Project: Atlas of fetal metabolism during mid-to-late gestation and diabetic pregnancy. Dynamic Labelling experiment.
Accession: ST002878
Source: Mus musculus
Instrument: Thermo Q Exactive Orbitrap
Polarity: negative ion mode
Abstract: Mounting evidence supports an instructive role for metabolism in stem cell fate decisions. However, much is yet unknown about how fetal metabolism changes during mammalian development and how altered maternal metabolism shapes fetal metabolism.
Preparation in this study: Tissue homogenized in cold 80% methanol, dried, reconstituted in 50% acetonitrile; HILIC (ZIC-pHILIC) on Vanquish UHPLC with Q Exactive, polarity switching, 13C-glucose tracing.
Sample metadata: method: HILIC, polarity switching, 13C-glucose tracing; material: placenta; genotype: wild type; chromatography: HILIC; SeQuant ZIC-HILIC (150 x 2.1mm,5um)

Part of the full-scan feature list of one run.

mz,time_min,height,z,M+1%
166.063,5.36,1.7e4,-,-
154.958,5.36,1.5e4,-,-
239.059,5.36,1.5e4,-,-
380.185,5.36,1.1e4,-,-
146.081,5.42,3.1e5,1,6
157.024,5.42,2.0e5,-,-
113.034,5.42,1.6e5,-,-
206.046,5.42,1.4e5,-,-
265.044,5.42,9.7e4,-,-
298.913,5.42,6.3e4,-,-
257.924,5.42,4.6e4,-,-
219.098,5.42,3.8e4,-,-
259.920,5.42,3.4e4,-,-
290.029,5.42,2.7e4,-,-
188.938,5.42,2.6e4,-,-
272.125,5.42,2.6e4,-,-
380.904,5.42,2.0e4,-,-
321.011,5.42,1.9e4,-,-
252.993,5.42,1.8e4,-,-
219.939,5.42,1.7e4,-,-
380.862,5.42,1.7e4,-,-
319.898,5.42,1.1e4,-,-
258.920,5.48,1.8e5,-,-
217.107,5.48,1.6e5,-,-
108.019,5.48,1.3e5,-,-
293.114,5.48,7.4e4,-,-
325.041,5.48,7.1e4,-,-
192.032,5.48,6.8e4,-,-
213.000,5.48,6.1e4,-,-
151.030,5.48,5.1e4,-,-
340.069,5.48,4.9e4,-,-
362.113,5.48,4.7e4,-,-
455.084,5.48,4.4e4,-,-
392.031,5.48,3.5e4,-,-
228.931,5.48,3.1e4,-,-
150.017,5.48,2.9e4,-,-
183.040,5.48,2.9e4,-,-
362.051,5.48,2.2e4,-,-
197.081,5.48,1.7e4,-,-
153.091,5.48,1.6e4,-,-
255.109,5.48,1.6e4,-,-
219.076,5.48,1.5e4,-,-
206.949,5.48,1.3e4,-,-
94.982,5.48,1.2e4,-,-
118.003,5.48,1.1e4,-,-
173.056,5.53,2.6e5,-,-
220.082,5.53,2.2e5,-,-
150.041,5.53,2.2e5,-,-
140.985,5.53,1.9e5,-,-
152.022,5.53,1.2e5,-,-
443.123,5.53,6.7e4,-,-
233.077,5.53,5.6e4,-,-
225.098,5.53,5.4e4,-,-
172.023,5.53,4.1e4,-,-
249.054,5.53,3.2e4,-,-
437.073,5.53,2.9e4,-,-
417.179,5.53,2.8e4,-,-
148.062,5.53,2.6e4,-,-
124.970,5.53,2.2e4,-,-
275.935,5.53,2.1e4,-,-
231.041,5.53,1.6e4,-,-
164.983,5.53,1.1e4,-,-
247.118,5.59,1.2e5,-,-
81.044,5.59,1.2e5,-,-
215.046,5.59,1.1e5,1,15
128.070,5.59,1.1e5,-,-
214.082,5.59,9.8e4,-,-
125.034,5.59,7.3e4,-,-
143.045,5.59,6.2e4,-,-
249.007,5.59,5.6e4,-,-
181.036,5.59,5.5e4,-,-
208.985,5.59,4.7e4,-,-
470.008,5.59,4.3e4,1,29
269.054,5.59,4.3e4,-,-
258.056,5.59,4.1e4,-,-
174.029,5.59,3.5e4,-,-
125.899,5.59,3.1e4,-,-
316.879,5.59,2.1e4,-,-
440.871,5.59,2.0e4,-,-
176.055,5.59,2.0e4,-,-
279.906,5.59,1.9e4,-,-
395.089,5.59,1.9e4,-,-
210.982,5.59,1.9e4,-,-
156.954,5.59,1.8e4,-,-
312.907,5.59,1.8e4,-,-
117.054,5.59,1.4e4,-,-
184.937,5.59,1.1e4,-,-
226.995,5.64,3.1e5,1,6
208.934,5.64,1.5e5,-,-
256.059,5.64,1.0e5,-,-
210.931,5.64,7.4e4,-,-
355.097,5.64,6.6e4,-,-
196.064,5.64,5.6e4,-,-
286.911,5.64,5.3e4,-,-
194.067,5.64,5.3e4,-,-
290.088,5.64,4.9e4,-,-
248.053,5.64,4.8e4,-,-
122.966,5.64,4.3e4,-,-
214.108,5.64,3.6e4,-,-
289.086,5.64,3.2e4,-,-
258.182,5.64,2.8e4,-,-
140.977,5.64,2.8e4,-,-
288.908,5.64,2.5e4,-,-
279.098,5.64,2.4e4,-,-
260.917,5.64,2.0e4,-,-
171.040,5.64,2.0e4,-,-
234.921,5.64,1.7e4,-,-
297.916,5.64,1.7e4,-,-
277.931,5.64,1.3e4,-,-
138.940,5.64,1.2e4,-,-
281.902,5.64,1.2e4,-,-
255.039,5.64,1.2e4,-,-
284.024,5.64,1.1e4,-,-
232.924,5.70,1.8e5,-,-
246.056,5.70,1.2e5,-,-
336.898,5.70,8.9e4,1,23
207.050,5.70,7.4e4,-,-
280.902,5.70,6.8e4,-,-
224.012,5.70,5.2e4,-,-
213.076,5.70,5.0e4,-,-
320.895,5.70,4.0e4,-,-
125.096,5.70,3.9e4,-,-
358.879,5.70,3.7e4,-,-
194.939,5.70,3.3e4,-,-
338.108,5.70,3.0e4,-,-
233.923,5.70,2.9e4,-,-
162.959,5.70,2.3e4,-,-
179.034,5.70,2.2e4,-,-
491.989,5.70,2.2e4,-,-
286.188,5.70,1.9e4,-,-
377.982,5.70,1.8e4,-,-
250.036,5.70,1.6e4,-,-
261.067,5.70,1.5e4,-,-
174.112,5.70,1.4e4,-,-
240.870,5.70,1.3e4,-,-
134.893,5.75,3.4e4,-,-
272.018,5.75,2.6e4,-,-
228.087,5.75,2.4e4,-,-
152.001,5.75,2.3e4,-,-
209.933,5.75,1.3e4,-,-
132.065,5.80,8.8e4,-,-
208.992,5.80,8.2e4,-,-
258.074,5.80,6.5e4,-,-
376.117,5.80,5.6e4,-,-
325.143,5.80,4.9e4,-,-
286.970,5.80,4.2e4,-,-
240.054,5.80,2.9e4,-,-
392.167,5.80,2.5e4,-,-
304.066,5.85,1.8e5,-,-
149.044,5.85,1.5e5,-,-
433.193,5.85,1.3e5,1,18
216.098,5.85,1.1e5,-,-
251.101,5.85,9.0e4,-,-
493.171,5.85,7.6e4,-,-
302.054,5.85,7.4e4,-,-
344.058,5.85,3.8e4,-,-
464.034,5.85,3.5e4,-,-
471.126,5.85,3.4e4,-,-
125.899,5.85,2.7e4,-,-
283.081,5.85,2.5e4,-,-
209.090,5.85,2.3e4,-,-
96.959,5.85,1.6e4,-,-
168.077,5.91,2.4e5,-,-
175.071,5.91,2.0e5,-,-
206.066,5.91,6.4e4,-,-
333.011,5.91,5.9e4,-,-
178.071,5.91,4.1e4,-,-
211.083,5.91,2.7e4,-,-
343.062,5.91,2.2e4,-,-
156.943,5.91,2.1e4,-,-
177.039,5.91,2.1e4,-,-
183.966,5.91,2.0e4,-,-
162.040,5.91,1.7e4,-,-
210.043,5.91,1.3e4,-,-
187.108,5.96,2.8e5,-,-
194.905,5.96,2.3e5,-,-
116.927,5.96,1.8e5,-,-
336.032,5.96,1.5e5,-,-
259.129,5.96,1.3e5,-,-
242.040,5.96,1.3e5,-,-
274.129,5.96,1.0e5,-,-
189.003,5.96,6.8e4,-,-
391.091,5.96,5.9e4,-,-
455.096,5.96,4.4e4,-,-
342.133,5.96,4.3e4,-,-
238.024,5.96,4.1e4,-,-
272.883,5.96,3.9e4,-,-
406.901,5.96,3.7e4,-,-
215.103,5.96,2.8e4,-,-
292.891,5.96,2.2e4,-,-
302.135,5.96,1.9e4,-,-
461.159,5.96,1.7e4,-,-
78.966,5.96,1.6e4,-,-
194.118,5.96,1.2e4,-,-
131.045,6.02,2.4e5,-,-
245.042,6.02,2.2e5,-,-
163.039,6.02,1.4e5,-,-
205.082,6.02,1.3e5,-,-
369.109,6.02,1.2e5,-,-
391.570,6.02,9.4e4,-,-
